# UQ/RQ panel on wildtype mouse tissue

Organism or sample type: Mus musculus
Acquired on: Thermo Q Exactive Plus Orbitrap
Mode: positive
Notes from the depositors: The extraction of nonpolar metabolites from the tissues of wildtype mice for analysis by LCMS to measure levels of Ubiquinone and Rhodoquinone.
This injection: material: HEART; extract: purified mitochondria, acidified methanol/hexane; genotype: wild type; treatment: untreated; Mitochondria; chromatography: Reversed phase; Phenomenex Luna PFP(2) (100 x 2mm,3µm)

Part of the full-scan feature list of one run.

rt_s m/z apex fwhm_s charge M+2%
2 813.680 2.0e4 2 - -
3 769.564 1.9e4 2 - -
3 890.601 1.5e4 3 - -
3 856.528 2.6e4 2 - -
4 907.623 1.8e4 2 1 -
4 882.621 1.7e4 2 - -
4 817.686 1.6e4 3 - -
4 874.739 1.5e4 2 - -
5 857.508 1.6e4 1 - -
6 856.525 2.2e4 4 - -
7 732.552 1.6e4 11 - -
7 839.548 1.5e4 2 - -
7 832.586 2.2e4 3 - -
7 817.712 1.5e4 2 - -
8 882.620 1.6e4 4 - -
8 857.505 1.5e4 3 - -
8 828.534 1.7e4 2 - -
9 856.501 2.6e4 3 - -
11 874.738 1.6e4 3 - -
12 928.772 1.8e4 7 - -
12 832.590 1.6e4 1 - -
12 878.571 1.5e4 10 - -
12 832.517 2.1e4 3 - -
13 907.617 2.0e4 10 - -
14 856.501 2.8e4 1 - -
14 882.622 1.8e4 4 - -
14 857.503 1.6e4 2 - -
15 931.523 1.6e4 3 - -
15 749.530 1.6e4 10 - -
16 856.501 2.6e4 2 - -
16 789.540 3.0e4 5 - -
16 839.549 1.6e4 3 - -
16 832.587 1.8e4 2 - -
17 857.505 1.6e4 2 - -
17 856.527 2.3e4 4 1 -
17 858.508 2.0e4 7 - -
18 814.667 1.6e4 3 - -
18 789.544 3.0e4 3 - -
18 931.528 1.5e4 2 - -
19 856.504 2.6e4 3 - -
19 856.527 2.1e4 1 - -
19 816.558 1.7e4 17 - -
20 789.537 2.8e4 1 - -
20 752.543 1.9e4 15 1 -
21 828.539 1.8e4 6 - -
21 804.561 1.5e4 16 - -
21 844.621 1.7e4 2 - -
22 752.549 1.7e4 2 - -
22 890.594 1.5e4 7 - -
22 740.523 1.5e4 6 - -
22 689.100 1.9e4 2 - -
22 688.934 1.9e4 1 - -
23 659.750 2.0e4 2 - -
23 902.739 1.6e4 3 - -
23 674.596 1.5e4 1 - -
23 789.536 2.7e4 1 - -
23 622.895 2.6e4 1 - -
23 674.422 2.1e4 2 - -
23 699.843 2.1e4 2 - -
23 858.506 1.8e4 4 - -
23 615.560 1.8e4 2 2 -
23 667.090 1.8e4 2 - -
23 652.745 1.6e4 1 - -
23 615.725 1.5e4 2 - -
23 630.233 2.3e4 1 - -
23 630.398 2.3e4 2 - -
23 682.427 2.0e4 1 - -
23 644.740 1.6e4 2 - -
23 710.948 1.5e4 1 - -
23 744.068 1.5e4 2 - -
23 637.570 2.5e4 1 3 -
23 623.062 2.0e4 1 - -
23 666.921 1.9e4 2 - -
23 674.258 1.9e4 2 - -
23 717.439 1.6e4 1 - -
23 659.588 2.4e4 2 - -
23 691.037 2.2e4 2 - -
23 881.593 1.6e4 5 - -
23 652.245 2.3e4 2 - -
23 637.737 2.1e4 2 - -
23 708.646 2.1e4 2 - -
23 691.236 1.9e4 1 - -
23 907.620 1.8e4 5 - -
23 656.016 1.8e4 1 - -
23 752.535 1.5e4 2 - -
24 700.040 2.4e4 2 - -
24 645.076 2.2e4 2 - -
24 673.424 2.2e4 2 - -
24 708.848 2.1e4 2 - -
24 638.401 2.0e4 2 - -
24 638.209 1.6e4 1 - -
24 656.215 1.5e4 1 - -
24 788.544 5.6e4 2 - -
24 832.516 2.4e4 12 - -
24 673.628 2.1e4 2 - -
24 726.262 1.8e4 2 - -
24 647.008 1.6e4 2 - -
24 815.546 3.8e4 13 - -
24 856.505 2.3e4 2 - -
24 644.909 2.0e4 3 - -
24 664.823 1.6e4 2 - -
25 721.143 3.6e4 2 1 -
25 907.602 2.1e4 5 - -
25 620.449 1.8e4 2 - -
25 833.253 5.5e4 5 - -
25 605.094 2.3e4 1 - -
25 902.751 1.7e4 2 - -
25 765.189 2.8e4 1 - -
25 782.975 2.1e4 3 - -
25 717.432 1.9e4 2 - -
25 852.264 1.7e4 1 - -
25 603.146 5.0e4 2 - -
25 760.461 3.6e4 2 2 -
25 811.256 2.6e4 1 - -
25 733.168 2.4e4 2 - -
25 923.206 1.9e4 1 - -
25 731.168 5.5e4 1 - -
25 716.432 5.4e4 2 2 -
25 739.438 2.2e4 1 - -
25 745.176 1.8e4 1 - -
25 619.118 1.5e4 1 - -
26 775.120 5.4e4 1 - -
26 715.205 5.2e4 2 - -
26 606.872 4.0e4 3 - -
26 837.181 3.4e4 1 - -
26 747.146 2.8e4 1 - -
26 913.240 1.8e4 1 - -
26 823.113 1.8e4 1 - -
26 738.446 4.8e4 3 1 -
26 737.164 4.2e4 1 - -
26 777.119 2.5e4 1 - -
26 763.127 2.1e4 2 - -
26 804.495 1.5e4 2 2 -
26 751.179 4.9e4 2 1 -
26 812.538 4.5e4 1 - -
26 730.197 3.5e4 1 - -
26 734.156 2.9e4 4 1 -
26 643.404 2.0e4 2 - -
26 859.258 1.6e4 2 - -
26 835.239 1.6e4 1 - -
26 886.264 3.0e4 2 1 -
26 706.201 3.0e4 3 - -
26 734.161 2.9e4 2 1 -
26 915.225 2.6e4 2 - -
26 856.531 2.6e4 3 - -
26 623.673 1.8e4 4 2 -
26 825.266 1.5e4 3 - -
26 730.569 1.5e4 5 - -
26 635.181 5.4e4 5 1 -
26 650.899 4.9e4 3 2 -
26 760.960 2.8e4 2 - -
26 609.088 2.5e4 3 1 40
26 606.693 2.2e4 2 2 -
26 793.722 4.9e4 2 1 -
26 956.294 4.2e4 2 2 -
26 785.740 4.0e4 2 2 -
26 964.285 3.9e4 3 2 -
26 955.283 3.4e4 2 - -
26 686.706 2.4e4 4 - -
26 747.156 1.7e4 1 - -
26 783.238 4.5e4 3 - -
26 620.172 4.2e4 3 - -
26 947.293 3.4e4 2 2 -
26 867.787 2.9e4 2 2 -
26 726.202 2.2e4 1 - -
26 612.685 2.1e4 3 - -
26 963.299 2.0e4 2 - -
26 731.589 1.9e4 2 - -
26 680.254 1.8e4 2 - -
26 728.216 1.5e4 1 - -
27 867.270 5.6e4 4 1 -
27 800.235 4.5e4 2 1 -
27 682.229 4.0e4 4 1 -
27 857.262 3.5e4 3 1 50
27 776.734 3.4e4 1 1 -
27 693.197 2.6e4 3 - -
27 692.193 2.6e4 3 - -
27 971.294 2.6e4 3 2 -
27 673.414 2.3e4 3 - -
27 777.259 2.2e4 1 - -
27 665.430 1.8e4 2 2 -
27 827.279 1.8e4 1 - -
27 857.751 1.6e4 2 - -
27 855.255 1.6e4 1 - -
27 794.239 4.3e4 3 - -
27 694.694 2.6e4 2 - -
27 629.388 2.0e4 3 - -
27 873.766 1.9e4 1 - -
27 604.158 1.9e4 2 - -
27 702.013 1.8e4 2 - -
27 617.168 1.6e4 2 - -
27 603.158 1.6e4 1 - -
27 868.784 1.6e4 1 - -
27 890.778 5.6e4 3 - -
27 606.190 4.7e4 3 - -
27 694.178 3.5e4 2 - -
27 866.783 2.6e4 1 - -
27 731.291 2.5e4 1 - -
27 892.343 2.2e4 3 - -
27 768.243 2.1e4 3 - -
